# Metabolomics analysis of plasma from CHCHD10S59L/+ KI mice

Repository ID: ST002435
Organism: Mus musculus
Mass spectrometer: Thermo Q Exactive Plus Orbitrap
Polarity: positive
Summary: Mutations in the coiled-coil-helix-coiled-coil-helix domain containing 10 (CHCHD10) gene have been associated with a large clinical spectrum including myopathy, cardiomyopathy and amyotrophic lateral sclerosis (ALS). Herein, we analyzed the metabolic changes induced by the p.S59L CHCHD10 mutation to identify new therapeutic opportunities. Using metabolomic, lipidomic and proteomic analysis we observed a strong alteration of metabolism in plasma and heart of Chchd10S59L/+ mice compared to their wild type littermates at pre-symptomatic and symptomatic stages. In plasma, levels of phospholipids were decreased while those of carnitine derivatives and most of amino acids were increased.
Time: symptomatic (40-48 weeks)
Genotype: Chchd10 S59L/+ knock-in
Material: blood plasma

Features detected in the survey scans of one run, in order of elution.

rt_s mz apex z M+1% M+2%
650 128.951 3.2e5 - - -
650 186.957 3.1e5 - - -
650 97.040 3.0e5 - - -
650 230.151 5.8e5 - - -
650 72.082 7.1e5 - - -
651 86.061 9.7e5 - - -
651 788.932 3.5e5 2 90 -
652 496.341 7.9e5 1 27 -
653 513.155 5.2e5 - - -
653 178.087 5.0e5 1 11 -
654 185.129 3.2e5 1 14 -
655 229.119 8.1e5 1 12 -
656 138.055 1.4e6 1 8 -
656 132.077 1.1e6 1 5 -
656 114.067 7.0e5 - - -
656 204.124 6.8e5 - - -
656 223.989 5.5e5 - - -
656 111.056 4.4e5 - - -
656 160.134 4.4e5 - - -
656 303.885 3.6e5 - - -
656 81.046 3.5e5 - - -
656 614.348 1.8e6 2 69 -
658 86.061 5.4e5 - - -
658 72.082 5.8e5 - - -
659 249.109 1.0e6 1 12 -
659 61.041 6.1e5 - - -
659 100.076 3.5e5 - - -
659 145.097 1.1e6 - - -
659 568.327 8.6e5 1 33 -
659 112.076 5.3e5 - - -
659 614.311 4.3e5 1 37 -
659 471.114 3.4e5 1 25 -
659 219.086 1.7e6 1 11 -
659 262.140 7.6e5 - - -
659 60.045 4.5e5 - - -
660 75.027 9.8e5 - - -
660 74.061 6.2e5 - - -
660 482.253 5.8e5 1 26 -
660 594.342 5.5e5 1 53 -
660 778.162 4.9e5 1 36 -
